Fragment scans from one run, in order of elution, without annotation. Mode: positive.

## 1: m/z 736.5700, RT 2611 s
peak 184.0416 / 1000
peak 185.0273 / 292
peak 186.0172 / 136

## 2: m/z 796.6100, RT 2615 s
peak 184.0234 / 1000
peak 185.0010 / 239
peak 186.0433 / 73
peak 655.6661 / 201
peak 779.3911 / 278

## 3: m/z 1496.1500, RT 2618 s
peak 734.6204 / 607
peak 735.6306 / 912
peak 736.6432 / 506
peak 749.7089 / 159
peak 750.6351 / 84
peak 760.6241 / 606
peak 761.6517 / 1000
peak 762.6515 / 614
peak 775.7432 / 127
peak 1437.1400 / 106

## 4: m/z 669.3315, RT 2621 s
peak 277.2856 / 94
peak 295.2872 / 859
peak 339.9829 / 257
peak 652.2579 / 1000

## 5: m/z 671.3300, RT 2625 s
peak 277.2931 / 66
peak 295.2767 / 506
peak 296.2697 / 175
peak 297.2928 / 236
peak 340.0356 / 112
peak 341.9879 / 141
peak 654.3021 / 1000

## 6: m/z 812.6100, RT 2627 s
peak 183.9978 / 1000
peak 184.9913 / 156
peak 627.5521 / 446
peak 752.5238 / 62

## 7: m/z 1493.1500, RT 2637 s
peak 706.6605 / 210
peak 707.6451 / 203
peak 732.6544 / 989
peak 733.6312 / 903
peak 760.6388 / 807
peak 761.6733 / 1000
peak 774.7174 / 135
peak 786.7256 / 197
peak 787.7463 / 153
peak 1434.1570 / 130

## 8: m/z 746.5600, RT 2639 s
peak 184.0285 / 1000
peak 184.9993 / 71
peak 577.6132 / 68
peak 605.5734 / 133
peak 703.4737 / 399

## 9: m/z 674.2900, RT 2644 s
peak 311.2452 / 243
peak 364.2444 / 1000
peak 656.6141 / 178
peak 657.3852 / 59

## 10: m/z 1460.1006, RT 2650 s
peak 675.5909 / 55
peak 693.8596 / 105
peak 717.6093 / 65
peak 758.8992 / 97
peak 770.8763 / 102
peak 771.8155 / 104
peak 884.7689 / 1000
peak 910.7429 / 57
peak 941.7460 / 89
peak 943.8035 / 64

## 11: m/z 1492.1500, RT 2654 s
peak 706.6451 / 179
peak 732.6505 / 1000
peak 746.6692 / 117
peak 758.6162 / 66
peak 760.6538 / 909
peak 761.6854 / 56
peak 774.6593 / 144
peak 786.6725 / 174
peak 943.7029 / 89
peak 1433.1742 / 68

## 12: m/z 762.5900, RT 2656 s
peak 184.0170 / 1000
peak 184.9977 / 285
peak 186.0047 / 115
peak 378.2591 / 80

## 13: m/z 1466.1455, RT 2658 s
peak 706.5942 / 1000
peak 720.6074 / 105
peak 732.6561 / 151
peak 734.6730 / 125
peak 760.6122 / 831
peak 761.6255 / 72
peak 774.6132 / 166
peak 943.7386 / 85
peak 944.7097 / 61
peak 1407.1705 / 65

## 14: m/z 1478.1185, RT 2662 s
peak 692.6241 / 77
peak 718.6232 / 1000
peak 732.6436 / 114
peak 734.6669 / 58
peak 744.6226 / 94
peak 760.6390 / 664
peak 774.6754 / 108
peak 786.7244 / 64
peak 943.7520 / 119
peak 1419.1688 / 69

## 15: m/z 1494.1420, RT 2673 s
peak 733.6687 / 82
peak 734.6136 / 930
peak 735.6099 / 881
peak 748.6969 / 143
peak 749.7007 / 127
peak 760.6359 / 865
peak 761.6156 / 1000
peak 774.6519 / 150
peak 775.7020 / 145
peak 1436.1346 / 106

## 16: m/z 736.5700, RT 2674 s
peak 184.0286 / 1000
peak 185.0161 / 299
peak 185.9929 / 123

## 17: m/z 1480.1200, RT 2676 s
peak 718.6646 / 496
peak 719.5930 / 960
peak 720.6395 / 1000
peak 732.6990 / 358
peak 734.6830 / 294
peak 746.7152 / 226
peak 760.6534 / 760
peak 761.7170 / 681
peak 762.6414 / 402
peak 774.6653 / 267

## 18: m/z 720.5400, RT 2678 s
peak 184.0273 / 240
peak 577.5901 / 97
peak 578.6083 / 143
peak 579.5646 / 1000

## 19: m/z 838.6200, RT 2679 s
peak 184.0166 / 1000
peak 185.0004 / 218
peak 186.0220 / 42
peak 653.5999 / 216

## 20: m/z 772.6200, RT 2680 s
peak 184.0147 / 1000
peak 184.9795 / 172
peak 186.0145 / 45
peak 729.5085 / 198

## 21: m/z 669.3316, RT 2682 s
peak 277.2619 / 93
peak 295.2557 / 967
peak 339.9696 / 274
peak 650.9775 / 42
peak 652.2899 / 1000

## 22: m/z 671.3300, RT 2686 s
peak 277.2639 / 55
peak 295.2527 / 633
peak 296.2552 / 206
peak 297.2621 / 335
peak 340.0435 / 130
peak 341.0834 / 124
peak 342.0992 / 183
peak 653.6406 / 202
peak 654.3364 / 1000

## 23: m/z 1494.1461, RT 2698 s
peak 732.7389 / 75
peak 733.6767 / 184
peak 734.6335 / 946
peak 748.6552 / 139
peak 760.6357 / 1000
peak 761.7147 / 141
peak 762.7349 / 92
peak 774.6731 / 166
peak 917.7955 / 49
peak 1435.1191 / 80

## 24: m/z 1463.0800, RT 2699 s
peak 603.6360 / 146
peak 703.6405 / 478
peak 718.7329 / 129
peak 731.7546 / 82
peak 744.6544 / 95
peak 745.6156 / 102
peak 758.8112 / 102
peak 760.6387 / 1000
peak 770.7316 / 84
peak 943.7937 / 844

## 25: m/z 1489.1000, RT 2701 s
peak 603.6476 / 328
peak 604.7186 / 211
peak 703.7492 / 918
peak 718.6830 / 277
peak 719.7032 / 477
peak 744.7504 / 224
peak 745.5535 / 245
peak 771.6254 / 359
peak 786.6453 / 1000
peak 969.7777 / 990

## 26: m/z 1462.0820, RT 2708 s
peak 308.0170 / 184
peak 577.6255 / 1000
peak 603.6133 / 767
peak 692.7683 / 264
peak 718.6568 / 760
peak 744.7246 / 933
peak 758.6158 / 184
peak 760.9440 / 264
peak 884.6761 / 176
peak 1403.3429 / 364

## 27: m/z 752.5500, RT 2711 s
peak 363.2643 / 208
peak 364.2489 / 180
peak 365.2479 / 244
peak 366.2423 / 117
peak 390.2587 / 667
peak 392.2739 / 326
peak 393.2742 / 419
peak 394.2822 / 236
peak 611.5665 / 1000
peak 734.5735 / 316

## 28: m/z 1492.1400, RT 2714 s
peak 706.6249 / 161
peak 732.5956 / 1000
peak 746.5909 / 168
peak 758.6494 / 61
peak 760.6184 / 894
peak 774.6787 / 177
peak 786.7026 / 187
peak 915.7510 / 55
peak 943.7705 / 84
peak 1433.1259 / 77

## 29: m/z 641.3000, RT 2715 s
peak 249.2074 / 50
peak 267.2166 / 845
peak 339.9719 / 303
peak 529.4344 / 105
peak 557.4669 / 96
peak 584.4861 / 67
peak 585.4352 / 532
peak 622.3778 / 49
peak 623.6998 / 579
peak 624.3122 / 1000

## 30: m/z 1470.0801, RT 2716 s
peak 706.5647 / 159
peak 707.6738 / 350
peak 709.6523 / 195
peak 733.4504 / 154
peak 734.7278 / 836
peak 735.7137 / 1000
peak 736.7153 / 886
peak 749.5623 / 167
peak 761.6066 / 374
peak 763.7760 / 170

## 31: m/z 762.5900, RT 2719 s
peak 184.0290 / 1000
peak 185.0397 / 285
peak 186.0207 / 103
peak 378.2859 / 85

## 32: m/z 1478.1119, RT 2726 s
peak 692.6182 / 141
peak 718.5979 / 1000
peak 732.6940 / 172
peak 744.7239 / 100
peak 760.6411 / 759
peak 761.6011 / 67
peak 774.6134 / 144
peak 786.6760 / 103
peak 943.7228 / 96
peak 1419.2847 / 63

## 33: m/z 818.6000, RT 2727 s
peak 183.9917 / 1000
peak 550.3647 / 127
peak 633.6331 / 265
peak 677.5959 / 473
peak 758.5781 / 75
peak 759.5748 / 109

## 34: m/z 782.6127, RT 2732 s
peak 184.0175 / 895
peak 599.5314 / 198
peak 641.5862 / 88
peak 723.5183 / 1000

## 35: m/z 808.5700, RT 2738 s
peak 184.0042 / 970
peak 625.5365 / 189
peak 653.5522 / 85
peak 749.5203 / 1000

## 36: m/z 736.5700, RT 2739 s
peak 184.0219 / 1000
peak 185.0154 / 332
peak 186.0337 / 139
peak 378.2978 / 65

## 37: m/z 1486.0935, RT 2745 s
peak 718.5848 / 749
peak 732.8896 / 185
peak 766.6825 / 297
peak 768.0457 / 300
peak 768.6857 / 1000
peak 770.7593 / 246
peak 780.7528 / 214
peak 794.8514 / 203
peak 879.9242 / 187
peak 1427.2814 / 195

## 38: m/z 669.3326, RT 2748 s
peak 277.2985 / 120
peak 295.2828 / 954
peak 340.0234 / 276
peak 613.4926 / 87
peak 652.2667 / 1000

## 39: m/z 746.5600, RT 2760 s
peak 184.0379 / 1000
peak 184.9842 / 131
peak 603.6188 / 64
peak 604.6110 / 99
peak 605.5937 / 727
peak 703.5189 / 53

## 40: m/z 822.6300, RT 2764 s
peak 184.0201 / 1000
peak 184.9346 / 92
peak 639.5571 / 49
peak 681.6321 / 179
peak 763.5789 / 139

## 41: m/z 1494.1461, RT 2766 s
peak 733.6750 / 234
peak 734.6311 / 982
peak 748.7332 / 153
peak 760.6100 / 1000
peak 761.6414 / 239
peak 762.6746 / 92
peak 774.7030 / 174
peak 917.6838 / 97
peak 943.7242 / 88
peak 1435.2463 / 122

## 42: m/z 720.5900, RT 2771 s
peak 184.0181 / 1000
peak 185.0203 / 135
peak 186.0222 / 48
peak 578.5942 / 54
peak 579.5483 / 389

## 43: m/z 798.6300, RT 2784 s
peak 183.9786 / 1000
peak 184.9846 / 223
peak 185.9965 / 62
peak 657.6069 / 120
peak 738.5252 / 94
peak 739.5193 / 216

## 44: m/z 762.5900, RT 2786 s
peak 184.0411 / 1000
peak 185.0271 / 293
peak 186.0259 / 114

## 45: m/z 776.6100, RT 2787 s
peak 184.0365 / 1000
peak 185.0161 / 271
peak 186.0315 / 91
peak 385.2825 / 60
peak 387.2919 / 138
peak 390.2878 / 366
peak 392.3081 / 165
peak 591.5823 / 53
peak 635.6201 / 43
peak 758.6288 / 93

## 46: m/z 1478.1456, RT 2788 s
peak 718.6189 / 852
peak 732.7259 / 130
peak 733.6624 / 46
peak 734.7070 / 190
peak 744.6390 / 227
peak 758.6868 / 42
peak 760.6589 / 1000
peak 774.7166 / 158
peak 943.7256 / 60
peak 1419.2502 / 56

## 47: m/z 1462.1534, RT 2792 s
peak 718.6150 / 1000
peak 732.6451 / 111
peak 744.6459 / 979
peak 758.6791 / 137
peak 901.7050 / 86
peak 927.7767 / 66
peak 1403.1362 / 69

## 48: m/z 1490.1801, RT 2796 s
peak 744.6208 / 827
peak 745.6247 / 810
peak 746.6433 / 1000
peak 758.6616 / 126
peak 759.6727 / 122
peak 760.7230 / 130
peak 771.6592 / 76
peak 772.6987 / 68
peak 927.6735 / 63
peak 929.7427 / 61

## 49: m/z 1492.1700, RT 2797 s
peak 718.6388 / 768
peak 732.6631 / 293
peak 744.6726 / 312
peak 745.6569 / 173
peak 746.6902 / 392
peak 747.6702 / 279
peak 748.6562 / 388
peak 760.6746 / 208
peak 774.6693 / 1000
peak 788.7068 / 146

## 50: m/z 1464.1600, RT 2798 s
peak 718.5979 / 623
peak 719.6406 / 584
peak 720.5965 / 395
peak 732.7206 / 113
peak 733.6047 / 116
peak 744.6429 / 434
peak 745.6521 / 682
peak 746.6432 / 1000
peak 759.6539 / 117
peak 1405.2472 / 109

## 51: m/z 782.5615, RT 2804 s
peak 183.9979 / 263
peak 599.5438 / 83
peak 627.5519 / 1000
peak 628.1986 / 44
peak 641.5834 / 79
peak 723.5226 / 471

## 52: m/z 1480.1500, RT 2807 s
peak 718.6288 / 587
peak 719.6449 / 916
peak 720.6429 / 589
peak 734.6685 / 420
peak 735.6247 / 229
peak 745.6642 / 227
peak 746.6737 / 465
peak 760.6572 / 698
peak 761.6665 / 1000
peak 762.6671 / 621

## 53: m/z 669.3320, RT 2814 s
peak 277.2246 / 92
peak 295.2455 / 846
peak 339.9850 / 267
peak 613.4872 / 396
peak 650.8832 / 49
peak 652.2171 / 1000

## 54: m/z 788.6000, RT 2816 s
peak 184.0218 / 1000
peak 185.0050 / 251
peak 186.0366 / 68
peak 603.5701 / 351

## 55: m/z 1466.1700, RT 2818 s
peak 718.6155 / 399
peak 719.6354 / 547
peak 720.6245 / 676
peak 721.6133 / 145
peak 746.6488 / 884
peak 747.6519 / 1000
peak 748.6544 / 713
peak 760.6277 / 190
peak 761.7223 / 127
peak 1407.2432 / 145

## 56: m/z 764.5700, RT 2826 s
peak 184.0228 / 319
peak 185.0265 / 109
peak 186.0391 / 93
peak 378.2840 / 1000
peak 387.2884 / 435
peak 392.2958 / 52
peak 404.2994 / 97
peak 406.3367 / 85
peak 623.5671 / 306
peak 746.5984 / 188

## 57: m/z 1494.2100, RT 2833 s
peak 720.6198 / 86
peak 746.6371 / 640
peak 747.6320 / 1000
peak 748.6342 / 643
peak 760.6289 / 155
peak 761.6461 / 159
peak 762.6433 / 86
peak 774.6917 / 89
peak 930.6842 / 83
peak 1435.1721 / 88

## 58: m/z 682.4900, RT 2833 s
peak 264.2815 / 648
peak 345.3877 / 86
peak 490.6777 / 47
peak 502.5691 / 1000
peak 520.6252 / 337
peak 536.6641 / 181
peak 558.6382 / 251
peak 664.7823 / 152
peak 665.7216 / 211
peak 673.6479 / 52

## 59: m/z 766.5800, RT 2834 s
peak 184.0300 / 261
peak 625.5344 / 1000
peak 626.2036 / 43
peak 707.5324 / 739
peak 723.5223 / 86

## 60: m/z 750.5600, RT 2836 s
peak 184.0244 / 290
peak 185.0384 / 126
peak 359.3177 / 184
peak 361.2725 / 158
peak 364.2575 / 1000
peak 387.2823 / 472
peak 390.2718 / 591
peak 392.2887 / 574
peak 609.6269 / 150
peak 732.5632 / 311

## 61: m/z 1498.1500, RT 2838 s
peak 722.8831 / 271
peak 736.6406 / 378
peak 747.6890 / 425
peak 748.7834 / 749
peak 749.6722 / 1000
peak 750.6716 / 482
peak 751.7736 / 917
peak 795.7438 / 335
peak 932.8575 / 373
peak 933.9641 / 285

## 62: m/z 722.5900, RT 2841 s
peak 124.9996 / 50
peak 184.0730 / 1000
peak 185.0768 / 261
peak 186.0775 / 113

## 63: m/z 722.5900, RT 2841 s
peak 184.0266 / 1000
peak 185.0102 / 318
peak 186.0245 / 132
peak 663.5033 / 141

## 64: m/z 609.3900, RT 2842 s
peak 384.1439 / 75
peak 385.1472 / 55
peak 439.2027 / 57
peak 440.2061 / 290
peak 441.2090 / 346
peak 495.2654 / 54
peak 496.2684 / 453
peak 497.2711 / 1000
peak 553.3336 / 107

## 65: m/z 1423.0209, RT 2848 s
peak 703.6478 / 727
peak 704.7798 / 177
peak 705.7163 / 296
peak 718.6507 / 411
peak 719.5861 / 253
peak 720.7117 / 1000
peak 732.7617 / 179
peak 901.7393 / 128
peak 902.9911 / 102
peak 903.8966 / 881

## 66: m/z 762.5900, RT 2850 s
peak 184.0282 / 1000
peak 185.0083 / 294
peak 186.0239 / 109
peak 378.2671 / 49
peak 577.5479 / 91

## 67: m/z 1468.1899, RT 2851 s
peak 720.6722 / 523
peak 721.6566 / 819
peak 722.6508 / 507
peak 734.7451 / 91
peak 735.7497 / 148
peak 746.6880 / 492
peak 747.6722 / 1000
peak 748.6770 / 616
peak 761.6785 / 155
peak 1409.1287 / 108

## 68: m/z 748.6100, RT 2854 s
peak 184.0266 / 1000
peak 185.0263 / 282
peak 186.0157 / 118
peak 364.2449 / 53

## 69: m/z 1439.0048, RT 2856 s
peak 718.6188 / 567
peak 719.5979 / 657
peak 720.6406 / 1000
peak 721.6158 / 898
peak 732.7726 / 106
peak 733.6163 / 161
peak 734.7040 / 103
peak 735.6816 / 131
peak 746.7746 / 122
peak 1380.2607 / 109

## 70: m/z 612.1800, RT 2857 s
peak 221.0743 / 44
peak 283.0948 / 41
peak 355.0784 / 530
peak 356.0659 / 343
peak 357.0898 / 1000
peak 373.0975 / 52
peak 555.4284 / 46
peak 579.1368 / 92
peak 595.1464 / 54

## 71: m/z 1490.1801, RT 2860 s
peak 718.5841 / 84
peak 720.6292 / 85
peak 744.6366 / 612
peak 746.6639 / 1000
peak 758.6281 / 99
peak 760.6495 / 103
peak 770.6584 / 61
peak 772.6652 / 147
peak 927.6804 / 81
peak 1431.2450 / 63

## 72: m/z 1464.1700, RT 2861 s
peak 718.6086 / 528
peak 720.6309 / 501
peak 732.6208 / 128
peak 744.6370 / 282
peak 746.6437 / 1000
peak 758.6343 / 53
peak 760.6314 / 97
peak 901.6580 / 73
peak 929.7771 / 58
peak 1405.2305 / 66

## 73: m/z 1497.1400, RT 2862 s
peak 721.7477 / 183
peak 722.6823 / 268
peak 746.7410 / 153
peak 747.6396 / 745
peak 748.6533 / 1000
peak 749.7280 / 918
peak 750.7693 / 766
peak 762.7139 / 206
peak 763.6487 / 315
peak 775.6230 / 203

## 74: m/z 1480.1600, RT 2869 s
peak 720.6487 / 1000
peak 734.6189 / 292
peak 746.6553 / 329
peak 747.6488 / 65
peak 748.6305 / 65
peak 760.6077 / 740
peak 761.6116 / 55
peak 774.6635 / 151
peak 943.6826 / 111
peak 1421.1858 / 80

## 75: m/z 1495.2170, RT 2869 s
peak 184.0730 / 1000
peak 185.0766 / 154
peak 186.0775 / 110

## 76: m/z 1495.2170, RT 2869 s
peak 721.7175 / 189
peak 735.7256 / 142
peak 746.7018 / 218
peak 747.6804 / 629
peak 748.6947 / 1000
peak 749.6775 / 697
peak 750.6763 / 255
peak 761.6841 / 163
peak 762.7698 / 159
peak 774.4882 / 165

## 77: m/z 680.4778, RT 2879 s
peak 341.2690 / 120
peak 384.1486 / 76
peak 396.4380 / 103
peak 425.6629 / 50
peak 512.4436 / 51
peak 624.5091 / 657
peak 625.2053 / 49
peak 662.5659 / 611
peak 663.5721 / 1000
peak 680.4868 / 213

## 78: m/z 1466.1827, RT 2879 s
peak 720.6146 / 868
peak 721.6813 / 49
peak 734.6241 / 145
peak 746.6527 / 1000
peak 747.7496 / 64
peak 760.6584 / 157
peak 903.7767 / 64
peak 929.6898 / 82
peak 1407.2595 / 64

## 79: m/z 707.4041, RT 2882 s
peak 184.0355 / 1000
peak 185.0054 / 121
peak 321.9911 / 231
peak 333.3275 / 198
peak 351.3240 / 754
peak 566.5493 / 55
peak 690.3096 / 488

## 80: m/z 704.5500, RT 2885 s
peak 184.0730 / 1000
peak 185.0768 / 89
peak 339.2889 / 151
peak 340.2922 / 291
peak 341.2947 / 156
peak 365.2637 / 47

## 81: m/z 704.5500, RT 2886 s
peak 184.0416 / 170
peak 339.3018 / 149
peak 340.3089 / 273
peak 341.2860 / 178
peak 364.2793 / 666
peak 365.2732 / 1000
peak 366.2777 / 608
peak 391.3014 / 48
peak 563.5756 / 54
peak 686.5797 / 330

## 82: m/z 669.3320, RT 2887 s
peak 277.2293 / 77
peak 295.2452 / 854
peak 339.9562 / 226
peak 557.4204 / 67
peak 613.4551 / 677
peak 652.2205 / 1000

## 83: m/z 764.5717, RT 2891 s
peak 184.0427 / 424
peak 185.0504 / 152
peak 186.0318 / 151
peak 378.2675 / 1000
peak 387.2841 / 436
peak 404.3226 / 97
peak 406.4115 / 205
peak 579.6013 / 108
peak 623.5624 / 689
peak 746.6899 / 175

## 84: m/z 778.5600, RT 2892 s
peak 364.2463 / 303
peak 386.2748 / 368
peak 387.2679 / 321
peak 389.3165 / 281
peak 390.2745 / 738
peak 392.2990 / 869
peak 393.2832 / 1000
peak 394.2915 / 492
peak 637.5937 / 725
peak 760.6021 / 460

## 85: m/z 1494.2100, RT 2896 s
peak 720.6091 / 109
peak 734.6599 / 113
peak 746.6166 / 639
peak 747.6376 / 1000
peak 748.6404 / 599
peak 760.6012 / 204
peak 761.7336 / 184
peak 762.6354 / 140
peak 773.6914 / 111
peak 774.6237 / 158

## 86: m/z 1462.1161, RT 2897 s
peak 716.6920 / 433
peak 718.6927 / 951
peak 720.7139 / 167
peak 742.7698 / 78
peak 744.6426 / 1000
peak 746.7081 / 435
peak 758.7039 / 142
peak 772.7584 / 85
peak 901.8557 / 79
peak 927.8185 / 138

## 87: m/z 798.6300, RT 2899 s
peak 184.0460 / 1000
peak 185.0322 / 183
peak 186.0201 / 56
peak 657.6113 / 50
peak 664.5285 / 42
peak 755.5496 / 155

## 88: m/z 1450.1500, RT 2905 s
peak 690.7767 / 177
peak 704.6027 / 378
peak 718.7052 / 829
peak 732.6093 / 954
peak 744.7405 / 213
peak 746.7134 / 1000
peak 747.7202 / 609
peak 760.7017 / 368
peak 929.8438 / 212
peak 930.9462 / 380

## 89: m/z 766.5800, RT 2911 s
peak 184.0238 / 325
peak 378.2893 / 182
peak 389.3036 / 78
peak 390.2704 / 47
peak 625.5491 / 1000
peak 626.1761 / 53
peak 707.5538 / 155
peak 748.6172 / 43

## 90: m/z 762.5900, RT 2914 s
peak 184.0177 / 1000
peak 185.0208 / 249
peak 186.0000 / 104
peak 577.6399 / 49

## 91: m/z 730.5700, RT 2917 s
peak 184.0062 / 134
peak 339.2665 / 140
peak 340.2829 / 213
peak 341.2791 / 142
peak 390.2755 / 594
peak 391.2792 / 1000
peak 392.2648 / 652
peak 589.5980 / 391
peak 712.5920 / 273

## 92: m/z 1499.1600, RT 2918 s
peak 703.7051 / 171
peak 732.5853 / 124
peak 733.8878 / 161
peak 746.5075 / 152
peak 780.6044 / 197
peak 794.8397 / 192
peak 796.8174 / 1000
peak 808.7676 / 128
peak 979.8079 / 821
peak 1438.2864 / 122

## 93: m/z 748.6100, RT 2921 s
peak 184.0247 / 1000
peak 185.0132 / 271
peak 186.0557 / 104
peak 364.2689 / 272
peak 385.2564 / 108
peak 730.5658 / 45

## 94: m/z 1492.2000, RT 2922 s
peak 720.6572 / 115
peak 732.7086 / 58
peak 746.6544 / 1000
peak 747.6489 / 63
peak 760.6818 / 223
peak 772.7299 / 114
peak 929.7737 / 105
peak 1433.3008 / 57

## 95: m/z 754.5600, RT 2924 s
peak 361.2737 / 153
peak 362.2888 / 262
peak 363.2905 / 168
peak 392.3118 / 638
peak 393.3044 / 1000
peak 394.2864 / 545
peak 613.6102 / 302
peak 695.5057 / 42
peak 736.6235 / 315

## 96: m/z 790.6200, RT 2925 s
peak 184.0087 / 1000
peak 185.0041 / 229
peak 185.9916 / 66
peak 406.3060 / 45
peak 605.5720 / 180
peak 649.5562 / 122

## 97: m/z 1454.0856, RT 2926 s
peak 706.6245 / 102
peak 720.6420 / 1000
peak 721.6568 / 158
peak 733.7093 / 127
peak 734.5999 / 974
peak 735.5491 / 113
peak 746.7965 / 72
peak 747.7518 / 78
peak 748.7184 / 159
peak 917.7849 / 127

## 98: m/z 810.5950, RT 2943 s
peak 184.0153 / 711
peak 625.5530 / 84
peak 627.5642 / 185
peak 750.6086 / 55
peak 751.5715 / 1000
peak 752.5502 / 53

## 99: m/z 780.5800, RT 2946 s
peak 387.2851 / 225
peak 388.3075 / 436
peak 389.3045 / 295
peak 392.2956 / 682
peak 393.2986 / 1000
peak 394.2932 / 516
peak 419.3176 / 79
peak 420.3159 / 51
peak 639.6080 / 312
peak 762.6249 / 306

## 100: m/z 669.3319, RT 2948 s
peak 277.2430 / 74
peak 295.2480 / 816
peak 339.9801 / 256
peak 557.3896 / 90
peak 613.4517 / 930
peak 650.9102 / 76
peak 652.1845 / 1000

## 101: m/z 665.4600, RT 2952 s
peak 552.3679 / 64
peak 553.3676 / 138
peak 608.4612 / 231
peak 609.4094 / 1000
peak 610.1768 / 42

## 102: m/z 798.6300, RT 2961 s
peak 183.9953 / 1000
peak 184.9811 / 160
peak 185.9871 / 45
peak 657.5936 / 222
peak 755.5291 / 43

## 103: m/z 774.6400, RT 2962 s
peak 184.0176 / 1000
peak 185.0049 / 160
peak 186.0237 / 45
peak 390.2696 / 54
peak 633.5532 / 105
peak 651.5756 / 49
peak 731.5159 / 573

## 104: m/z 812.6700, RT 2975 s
peak 184.0186 / 1000
peak 184.9970 / 95
peak 627.5827 / 436
peak 628.5674 / 102
peak 629.5679 / 49
peak 751.6326 / 53
peak 752.5869 / 597
peak 753.5704 / 327
peak 793.7211 / 50
peak 794.7134 / 166

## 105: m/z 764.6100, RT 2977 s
peak 184.0729 / 1000
peak 185.0766 / 254
peak 186.0773 / 110

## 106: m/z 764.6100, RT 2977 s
peak 184.0224 / 1000
peak 185.0114 / 281
peak 186.0138 / 126
peak 378.2784 / 72
peak 623.5582 / 122

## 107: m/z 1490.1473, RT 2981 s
peak 718.6481 / 185
peak 730.6847 / 96
peak 732.6815 / 252
peak 744.7335 / 695
peak 746.6775 / 1000
peak 758.7420 / 175
peak 760.6272 / 302
peak 770.6957 / 144
peak 772.6327 / 483
peak 929.7690 / 115

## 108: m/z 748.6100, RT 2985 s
peak 184.0068 / 1000
peak 185.0008 / 245
peak 186.0089 / 91
peak 364.2485 / 421
peak 385.2638 / 174
peak 607.5944 / 54
peak 730.5423 / 82

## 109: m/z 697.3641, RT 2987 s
peak 305.2622 / 165
peak 323.3055 / 1000
peak 339.9989 / 205
peak 679.7182 / 124
peak 680.3784 / 634

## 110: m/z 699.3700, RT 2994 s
peak 305.3110 / 175
peak 306.3336 / 44
peak 323.3358 / 800
peak 324.3121 / 341
peak 325.3498 / 347
peak 340.0181 / 106
peak 341.0423 / 61
peak 342.0354 / 185
peak 681.7549 / 96
peak 682.3724 / 1000

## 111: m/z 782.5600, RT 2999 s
peak 184.0334 / 495
peak 599.5347 / 155
peak 627.5581 / 104
peak 639.6466 / 64
peak 640.6621 / 133
peak 641.6093 / 1000
peak 642.2396 / 45
peak 722.5945 / 80
peak 723.5347 / 926
peak 724.2092 / 49

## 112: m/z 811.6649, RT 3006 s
peak 184.0264 / 1000
peak 184.9015 / 58
peak 627.5764 / 158
peak 628.5828 / 139
peak 751.5651 / 971
peak 752.5709 / 826
peak 793.6981 / 178

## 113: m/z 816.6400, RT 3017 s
peak 184.0187 / 1000
peak 184.9912 / 222
peak 185.9869 / 58
peak 432.3228 / 59
peak 631.5951 / 177
peak 757.5292 / 80

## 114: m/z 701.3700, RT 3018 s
peak 307.2940 / 84
peak 323.2650 / 193
peak 324.3029 / 347
peak 325.3059 / 532
peak 342.0093 / 133
peak 342.9716 / 84
peak 364.2378 / 166
peak 365.2656 / 147
peak 645.4481 / 130
peak 684.2528 / 1000

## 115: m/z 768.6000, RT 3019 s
peak 184.0398 / 220
peak 627.5750 / 1000
peak 628.4442 / 40
peak 709.5792 / 81
peak 725.5754 / 117

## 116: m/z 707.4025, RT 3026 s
peak 184.0099 / 1000
peak 184.9982 / 181
peak 321.9946 / 555
peak 333.3184 / 153
peak 351.3300 / 562
peak 651.4770 / 100
peak 689.7951 / 141
peak 690.4253 / 479

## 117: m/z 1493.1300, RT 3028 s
peak 732.6604 / 491
peak 733.7260 / 485
peak 746.6401 / 976
peak 747.6335 / 1000
peak 760.6288 / 762
peak 761.7343 / 702
peak 772.7202 / 108
peak 774.6633 / 140
peak 788.7899 / 114
peak 1434.2334 / 177

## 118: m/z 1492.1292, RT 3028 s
peak 605.6245 / 195
peak 720.6450 / 110
peak 732.6018 / 644
peak 745.8818 / 112
peak 746.6745 / 1000
peak 758.7107 / 97
peak 760.6710 / 913
peak 772.7183 / 159
peak 774.7155 / 155
peak 788.7411 / 130

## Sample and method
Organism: Homo sapiens
MS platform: LTQ Orbitrap Velos
Preparation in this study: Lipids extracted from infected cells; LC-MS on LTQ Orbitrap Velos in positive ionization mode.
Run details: method: lipidomics, positive ionization, LTQ Orbitrap Velos; strain: 2B4; treatment: icSARS-CoV delta ORF6 mutant infection; material: cells; dose: MOI 5; time: 60 h post-infection
Project: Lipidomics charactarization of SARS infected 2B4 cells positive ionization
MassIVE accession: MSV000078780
